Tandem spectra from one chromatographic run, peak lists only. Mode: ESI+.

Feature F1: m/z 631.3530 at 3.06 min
peaks <- data.frame(x = c(111.9391, 159.0879, 176.1298, 209.0911, 283.1888, 342.1707, 464.2113, 485.8031, 561.2860, 589.8325, 616.3861, 629.3115, 629.7249, 631.3586),
  y = c(64, 64, 77, 77, 92, 69, 69, 96, 100, 68, 75, 65, 65, 91))

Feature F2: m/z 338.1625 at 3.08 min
peaks <- data.frame(x = c(193.1163, 206.0772, 217.9373, 247.0815, 279.1072, 303.1935, 304.1056, 305.0817, 309.1135, 313.0169, 332.2225, 333.1990, 336.1888, 338.1602),
  y = c(14, 14, 15, 14, 14, 21, 20, 15, 17, 17, 14, 14, 14, 100))

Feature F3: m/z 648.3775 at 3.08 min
peaks <- data.frame(x = c(253.0994, 271.0661, 322.1248, 376.7013, 515.1775, 579.2170, 580.9619, 590.2912, 593.8264, 645.8288, 646.1119, 646.3644, 646.6072, 648.3867),
  y = c(48, 47, 44, 45, 47, 59, 45, 45, 48, 50, 84, 76, 100, 92))

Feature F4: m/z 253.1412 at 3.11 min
peaks <- data.frame(x = c(93.0739, 121.0981, 135.1199, 137.1384, 167.1349, 192.0339, 211.0383, 215.2165, 219.2087, 235.1504, 237.1152, 251.1270, 251.2003, 253.1406),
  y = c(24, 24, 27, 27, 27, 30, 24, 27, 25, 27, 23, 23, 23, 100))

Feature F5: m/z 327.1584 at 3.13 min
peaks <- data.frame(x = c(100.9129, 121.0982, 137.0593, 181.1254, 195.9759, 197.0641, 237.0895, 253.1378, 265.0254, 275.1021, 283.1154, 295.0431, 319.0713, 325.1481),
  y = c(39, 32, 43, 37, 34, 32, 35, 41, 36, 32, 38, 35, 34, 100))

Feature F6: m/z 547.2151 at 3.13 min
peaks <- data.frame(x = c(194.0166, 307.1441, 330.1296, 436.4534, 463.2130, 470.0619, 481.2747, 494.6874, 500.5880, 500.8819, 522.3179, 533.3146, 545.2120, 547.2131),
  y = c(27, 35, 24, 29, 27, 27, 26, 34, 24, 26, 27, 28, 23, 100))

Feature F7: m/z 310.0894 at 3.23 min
peaks <- data.frame(x = c(91.0514, 207.1758, 225.0905, 233.1219, 237.0952, 245.0709, 253.0804, 265.1092, 271.2661, 286.0695, 291.1396, 293.1449, 293.2028, 308.1568),
  y = c(77, 79, 77, 85, 82, 69, 69, 81, 95, 84, 77, 79, 76, 100))

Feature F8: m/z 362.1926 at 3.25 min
peaks <- data.frame(x = c(112.0823, 155.1388, 173.0843, 196.7762, 201.1867, 228.0267, 286.0933, 291.1889, 302.8957, 312.1902, 313.2181, 349.0154, 360.2249, 362.1874),
  y = c(44, 42, 46, 43, 49, 54, 45, 42, 43, 50, 45, 58, 85, 100))

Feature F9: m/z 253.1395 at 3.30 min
peaks <- data.frame(x = c(109.1020, 109.8746, 141.0868, 153.1892, 207.0988, 212.0371, 212.1009, 219.2088, 225.7784, 234.1261, 235.1475, 237.2267, 251.1279, 253.1411),
  y = c(25, 32, 26, 25, 27, 33, 31, 27, 23, 25, 62, 24, 31, 100))

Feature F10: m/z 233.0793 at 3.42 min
peaks <- data.frame(x = c(75.1006, 86.0777, 107.0473, 123.0729, 144.8349, 151.0779, 155.0620, 156.8117, 167.0937, 173.1027, 179.0047, 187.1232, 194.0719, 233.0770),
  y = c(20, 7, 19, 18, 23, 18, 24, 15, 16, 20, 15, 23, 14, 100))

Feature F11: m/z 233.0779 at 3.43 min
peaks <- data.frame(x = c(101.9833, 118.9395, 167.0709, 171.1001, 181.8277, 192.9312, 193.9915, 195.0713, 200.9892, 201.8422, 231.0905, 231.1177, 233.0795),
  y = c(14, 12, 11, 10, 8, 15, 9, 12, 12, 3, 10, 8, 100))

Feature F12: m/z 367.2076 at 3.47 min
peaks <- data.frame(x = c(87.0252, 204.1504, 207.0985, 212.1122, 223.0857, 251.1181, 275.0655, 302.1375, 309.1347, 343.9474, 347.1650, 356.1833, 365.1861, 367.2108),
  y = c(8, 10, 8, 9, 9, 10, 8, 10, 9, 10, 11, 10, 18, 100))

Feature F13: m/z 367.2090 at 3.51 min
peaks <- data.frame(x = c(108.0877, 121.0433, 149.0543, 178.0712, 201.0892, 233.1221, 261.0581, 270.1464, 291.1614, 305.1895, 309.1728, 365.1258, 365.1931, 367.2072),
  y = c(16, 16, 14, 14, 16, 17, 17, 16, 14, 14, 21, 24, 54, 100))

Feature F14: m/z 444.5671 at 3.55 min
peaks <- data.frame(x = c(179.0368, 230.1146, 233.1102, 284.1949, 296.0800, 305.1519, 349.1721, 357.8574, 370.1792, 425.2418, 442.1826, 442.2299, 442.6836, 442.8720),
  y = c(51, 75, 63, 50, 75, 74, 53, 67, 67, 60, 64, 51, 56, 100))

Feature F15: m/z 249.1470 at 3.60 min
peaks <- data.frame(x = c(94.9399, 187.9381, 190.0641, 208.0994, 211.0816, 217.0833, 218.1197, 229.0317, 230.1233, 232.9272, 233.1859, 234.0376, 242.1356, 249.1481),
  y = c(21, 14, 19, 17, 18, 25, 21, 25, 11, 22, 16, 22, 18, 100))

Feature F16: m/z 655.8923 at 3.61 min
peaks <- data.frame(x = c(183.1128, 245.1296, 263.1396, 409.2284, 611.1743, 613.3066, 619.8053, 628.2025, 629.9396, 641.5518, 652.0291, 652.2936, 653.3616, 653.8275),
  y = c(63, 67, 75, 83, 72, 73, 72, 72, 79, 71, 92, 65, 100, 67))

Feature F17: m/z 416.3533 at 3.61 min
peaks <- data.frame(x = c(132.1021, 176.0822, 190.0696, 205.0786, 206.0888, 209.1199, 216.0845, 269.1136, 271.1254, 272.1554, 274.0696, 319.0924, 401.7899, 416.3528),
  y = c(34, 23, 23, 23, 41, 31, 27, 24, 21, 24, 27, 27, 25, 100))

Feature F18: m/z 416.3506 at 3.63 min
peaks <- data.frame(x = c(120.0839, 131.0975, 173.0607, 184.0701, 191.0779, 235.1075, 241.7610, 261.1159, 356.1947, 378.2329, 381.2305, 383.1569, 414.2441, 416.3499),
  y = c(22, 18, 22, 22, 21, 21, 22, 20, 18, 19, 21, 19, 20, 100))

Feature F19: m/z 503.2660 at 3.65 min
peaks <- data.frame(x = c(93.0738, 133.0784, 139.1149, 243.1339, 277.1756, 337.6756, 437.2393, 466.7662, 492.7589, 495.9450, 496.2686, 500.2403, 501.5854, 503.2621),
  y = c(9, 10, 10, 9, 10, 11, 9, 10, 9, 11, 23, 9, 17, 100))

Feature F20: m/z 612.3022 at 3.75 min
peaks <- data.frame(x = c(217.1362, 295.0957, 301.1759, 320.6838, 355.1177, 519.2928, 545.0204, 590.1809, 590.3453, 593.3150, 609.6257, 610.3013, 610.3217, 612.3038),
  y = c(68, 85, 79, 93, 84, 84, 88, 100, 72, 87, 91, 91, 85, 79))

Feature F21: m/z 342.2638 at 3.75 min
peaks <- data.frame(x = c(117.0888, 147.0853, 165.0727, 182.0560, 195.0992, 221.1668, 227.1652, 298.2069, 308.1828, 311.1434, 324.1825, 325.2121, 327.2249, 342.2630),
  y = c(22, 22, 27, 38, 28, 37, 25, 24, 22, 28, 23, 24, 24, 100))

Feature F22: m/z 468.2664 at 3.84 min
peaks <- data.frame(x = c(133.1015, 144.0693, 188.1019, 195.0936, 236.0853, 255.1525, 382.2188, 431.2341, 433.2948, 435.2234, 451.3135, 465.2506, 466.2479, 468.2709),
  y = c(64, 61, 67, 64, 52, 69, 56, 59, 61, 60, 71, 100, 79, 64))

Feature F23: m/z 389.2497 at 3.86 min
peaks <- data.frame(x = c(110.0749, 145.0647, 155.0818, 167.0320, 168.0651, 210.1083, 229.0588, 250.0691, 273.1512, 328.1362, 387.1254, 387.2087, 387.2482, 389.2460),
  y = c(26, 23, 22, 25, 22, 25, 27, 32, 23, 24, 22, 42, 37, 100))

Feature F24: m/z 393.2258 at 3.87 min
peaks <- data.frame(x = c(149.0256, 193.1552, 203.0826, 231.1208, 250.1383, 285.0810, 291.6919, 329.1753, 332.1865, 346.1880, 378.2097, 390.2094, 391.2080, 391.2570),
  y = c(45, 46, 50, 44, 52, 52, 48, 48, 45, 44, 58, 49, 100, 44))

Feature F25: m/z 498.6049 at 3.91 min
peaks <- data.frame(x = c(107.0885, 161.0974, 291.1923, 303.1624, 351.1342, 379.2941, 395.2578, 433.1370, 446.2746, 463.2382, 495.2448, 495.2846, 496.2621, 496.9559),
  y = c(48, 100, 54, 49, 55, 59, 47, 59, 54, 70, 47, 49, 49, 52))

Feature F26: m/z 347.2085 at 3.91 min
peaks <- data.frame(x = c(127.9468, 149.1028, 158.0452, 167.0731, 170.1718, 173.0921, 201.1105, 213.2326, 215.1288, 244.1729, 311.2238, 329.1968, 345.1686, 345.2368),
  y = c(68, 68, 55, 72, 58, 55, 66, 79, 72, 58, 62, 65, 100, 76))

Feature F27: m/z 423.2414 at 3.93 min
peaks <- data.frame(x = c(209.0508, 222.0969, 247.1286, 249.1413, 251.1938, 298.8806, 338.0998, 349.2006, 351.2200, 359.2512, 363.0865, 389.9026, 420.2365, 421.2466),
  y = c(43, 41, 46, 55, 47, 42, 39, 43, 49, 41, 45, 54, 46, 100))

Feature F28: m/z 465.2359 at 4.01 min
peaks <- data.frame(x = c(121.0368, 144.1409, 165.0828, 172.1195, 175.9846, 211.0643, 222.1801, 251.1025, 336.2326, 343.1581, 360.6599, 362.0938, 443.2276, 463.2262),
  y = c(78, 62, 62, 73, 59, 60, 64, 58, 62, 58, 73, 59, 63, 100))

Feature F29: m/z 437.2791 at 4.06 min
peaks <- data.frame(x = c(123.1171, 136.0521, 225.1119, 245.1432, 303.2389, 360.1158, 363.1930, 367.2209, 391.2402, 392.1935, 417.2473, 435.1999, 435.2401, 435.2989),
  y = c(59, 75, 74, 62, 78, 58, 59, 71, 64, 70, 80, 65, 100, 78))

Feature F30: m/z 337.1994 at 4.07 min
peaks <- data.frame(x = c(107.0845, 123.0597, 135.0836, 191.0726, 201.1602, 211.0616, 251.1626, 262.1496, 279.2036, 284.1377, 334.2358, 335.1180, 335.1858, 337.1957),
  y = c(16, 19, 17, 26, 24, 16, 31, 24, 26, 19, 23, 23, 100, 80))

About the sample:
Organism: Homo sapiens
Instrument: maXis
Preparation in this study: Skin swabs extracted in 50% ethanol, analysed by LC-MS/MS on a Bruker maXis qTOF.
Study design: Skin swab samples were collected from 17 facial spots of one volunteer every day for 10 days to map the skin surface chemistry over time. Beauty products used by the subject were also analysed to relate skin molecules to product exposure.
Sample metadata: time: day 5; material: facial skin swab
Data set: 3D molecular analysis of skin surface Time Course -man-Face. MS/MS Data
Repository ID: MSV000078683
